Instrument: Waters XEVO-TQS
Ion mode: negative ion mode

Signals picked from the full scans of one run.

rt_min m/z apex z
5.49 207.616 3.8e6 -
5.49 338.917 3.7e6 -
5.49 217.411 3.5e6 -
5.49 151.149 3.2e6 -
5.49 301.531 3.1e6 -
5.49 284.438 2.2e6 -
5.49 297.306 2.0e6 -
5.49 205.183 1.8e6 -
5.53 212.737 9.7e6 -
5.53 294.233 4.9e6 -
5.53 123.363 4.0e6 -
5.53 292.377 3.5e6 -
5.53 478.211 2.6e6 -
5.53 221.380 2.3e6 -
5.53 217.859 2.0e6 -
5.53 295.193 1.7e6 -
5.53 174.709 1.5e6 -
5.58 296.986 4.0e6 -
5.58 303.964 4.0e6 -
5.58 165.106 3.7e6 -
5.58 450.173 3.3e6 -
5.58 301.659 3.1e6 -
5.58 312.990 3.1e6 -
5.58 296.474 2.5e6 -
5.58 174.901 2.5e6 -
5.58 256.270 2.4e6 -
5.58 338.597 2.2e6 -
5.58 146.987 2.2e6 -
5.58 293.145 2.1e6 -
5.58 255.758 2.0e6 -
5.58 175.157 1.4e6 -
5.62 210.817 8.2e6 -
5.62 210.945 8.0e6 -
5.62 211.201 6.4e6 -
5.62 210.625 5.7e6 -
5.62 210.753 5.5e6 -
5.62 210.689 5.3e6 -
5.62 211.073 4.9e6 -
5.62 211.265 4.1e6 -
5.62 312.414 4.0e6 -
5.62 164.850 3.7e6 -
5.62 211.329 3.5e6 -
5.62 312.094 2.8e6 -
5.62 179.382 2.8e6 -
5.62 478.083 2.6e6 -
5.62 294.169 2.5e6 -
5.67 294.937 4.7e6 -
5.67 212.225 3.2e6 -
5.67 256.078 2.9e6 -
5.67 128.165 2.8e6 -
5.67 477.955 2.4e6 -
5.67 120.930 2.0e6 -
5.71 255.502 7.8e6 -
5.71 478.467 2.8e6 -
5.71 215.234 2.6e6 -
5.71 121.058 2.4e6 -
5.71 221.956 2.4e6 -
5.71 221.764 1.7e6 -
5.71 256.526 1.5e6 -
5.71 221.252 1.5e6 -
5.75 61.835 5.3e6 -
5.75 207.744 4.7e6 -
5.75 301.723 3.8e6 -
5.75 292.633 3.7e6 -
5.75 301.275 2.8e6 -
5.75 284.182 2.8e6 -
5.75 218.051 2.0e6 -
5.75 256.462 1.5e6 -
5.75 394.290 1.5e6 -
5.80 340.709 1.0e7 -
5.80 341.349 9.4e6 -
5.80 312.478 4.9e6 -
5.80 403.444 4.6e6 -
5.80 303.579 4.0e6 -
5.80 208.128 3.8e6 -
5.80 312.542 3.6e6 -
5.80 301.915 3.2e6 -
5.80 221.828 3.1e6 -
5.80 164.658 3.0e6 -
5.80 256.014 2.8e6 -
5.80 120.994 2.1e6 -
5.80 127.781 1.8e6 -
5.80 225.925 1.8e6 -
5.84 164.786 4.6e6 -
5.84 403.380 4.1e6 -
5.84 450.109 3.5e6 -
5.84 164.593 3.4e6 -
5.84 302.043 2.7e6 -
5.84 223.877 2.5e6 -
5.84 314.910 2.4e6 -
5.84 204.351 2.4e6 -
5.84 204.991 1.9e6 -
5.89 212.417 6.0e6 -
5.89 292.441 4.6e6 -
5.89 223.493 3.4e6 -
5.89 223.813 2.9e6 -
5.89 283.862 2.6e6 -
5.89 314.398 2.6e6 -
5.93 62.027 6.7e6 -
5.93 223.685 3.9e6 -
5.93 223.941 2.9e6 -
5.93 314.654 2.9e6 -
5.93 62.283 2.8e6 -
5.93 314.270 2.7e6 -
5.93 450.686 2.5e6 -
5.93 146.859 1.9e6 -
5.97 255.246 9.0e6 -
5.97 61.899 5.7e6 -
5.97 314.590 4.5e6 -
5.97 324.705 4.3e6 -
5.97 303.451 4.3e6 -
5.97 314.334 3.8e6 -
5.97 294.297 3.6e6 -
5.97 314.462 3.5e6 -
5.97 314.847 3.5e6 -
5.97 314.526 3.3e6 -
5.97 310.493 3.0e6 -
5.97 224.005 2.5e6 -
5.97 284.118 2.4e6 -
5.97 292.249 2.4e6 -
5.97 216.258 2.2e6 -
5.97 150.765 2.2e6 -
5.97 284.374 2.0e6 -
5.97 218.179 2.0e6 -
5.97 297.178 1.9e6 -
6.02 207.936 4.4e6 -
6.02 221.572 2.5e6 -
6.02 223.365 2.1e6 -
6.02 221.636 2.1e6 -
6.02 298.778 1.7e6 -
6.02 225.605 1.6e6 -
6.06 61.963 5.7e6 -
6.06 312.670 4.8e6 -
6.06 312.286 3.8e6 -
6.06 61.515 3.3e6 -
6.06 207.424 2.9e6 -
6.06 449.661 2.2e6 -
6.06 252.877 1.5e6 -
6.06 172.788 1.4e6 -
6.10 62.155 4.9e6 -
6.10 310.621 4.6e6 -
6.10 114.336 3.7e6 -
6.10 218.115 2.4e6 -
6.10 127.845 2.0e6 -
6.10 451.006 1.9e6 -
6.15 150.701 3.2e6 -
6.15 449.981 3.1e6 -
6.15 255.694 2.9e6 -
6.15 116.320 2.6e6 -
6.15 477.827 2.5e6 -
6.15 305.308 2.1e6 -
6.15 325.857 1.9e6 -
6.15 121.186 1.7e6 -
6.19 310.941 5.0e6 -
6.19 296.410 2.8e6 -
6.19 339.493 2.5e6 -
6.19 94.936 2.0e6 -
6.19 304.092 1.9e6 -
6.19 284.310 1.8e6 -
6.19 221.764 1.4e6 -
6.24 294.617 5.2e6 -
6.24 324.641 5.2e6 -
6.24 175.029 2.6e6 -
6.24 298.970 2.5e6 -
6.24 305.564 2.4e6 -
6.24 256.590 1.4e6 -
6.28 294.809 5.5e6 -
6.28 294.681 5.0e6 -
6.28 294.361 3.9e6 -
6.28 305.180 2.2e6 -
6.28 477.891 1.8e6 -
6.28 299.098 1.7e6 -
6.28 147.051 1.6e6 -
6.28 204.543 1.6e6 -
6.28 392.881 1.3e6 -
6.32 62.091 5.6e6 -
6.32 178.550 3.7e6 -
6.32 478.083 3.3e6 -
6.32 295.001 3.3e6 -
6.32 305.948 2.2e6 -
6.32 256.078 1.4e6 -
6.37 165.170 5.0e6 -
6.37 61.579 4.5e6 -
6.37 338.597 2.6e6 -
6.37 207.296 1.8e6 -
6.41 61.643 4.9e6 -
6.41 296.282 2.7e6 -
6.41 449.725 2.4e6 -
6.41 297.370 2.3e6 -
6.41 173.044 2.0e6 -
6.41 324.513 1.7e6 -
6.41 298.650 1.7e6 -
6.46 294.873 4.7e6 -
6.46 224.069 2.6e6 -
6.46 293.081 2.4e6 -
6.46 124.259 2.2e6 -
6.50 311.518 3.3e6 -
6.50 314.782 3.0e6 -
6.50 255.630 2.8e6 -
6.50 172.852 2.4e6 -
